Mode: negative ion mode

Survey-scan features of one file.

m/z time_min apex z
431.189 3.88 1.2e2 -
231.059 3.89 1.1e3 -
232.072 3.89 1.8e2 -
233.068 3.89 1.1e2 -
594.143 3.89 4.0e1 -
479.057 3.93 6.1e2 -
481.053 3.93 3.7e2 1
509.049 3.93 2.2e2 1
493.056 3.93 1.3e2 -
575.971 3.93 1.2e2 -
506.118 3.94 1.2e2 -
482.054 3.94 7.9e1 -
389.120 3.96 2.5e2 -
551.168 3.96 1.6e2 -
341.102 3.96 5.1e1 -
650.087 3.96 4.7e1 -
205.048 3.97 3.9e2 -
485.035 3.97 7.3e1 -
474.005 3.97 5.1e1 -
385.102 3.98 1.7e3 -
386.113 3.98 4.1e2 1
223.058 3.98 3.7e2 1
609.138 3.98 2.4e2 1
824.140 3.98 1.8e2 -
247.060 3.98 1.6e2 -
808.109 3.98 8.5e1 1
265.074 3.98 6.7e1 -
325.092 3.98 5.2e1 -
873.139 3.98 5.2e1 -
755.191 3.99 3.1e3 1
853.165 3.99 6.6e1 -
206.055 3.99 6.3e1 -
1194.232 3.99 5.2e1 -
519.180 4.00 1.4e2 -
681.225 4.00 1.3e2 -
667.184 4.01 5.6e1 -
431.186 4.03 4.5e2 -
385.182 4.03 3.1e2 1
484.091 4.03 1.1e2 -
485.101 4.03 6.6e1 -
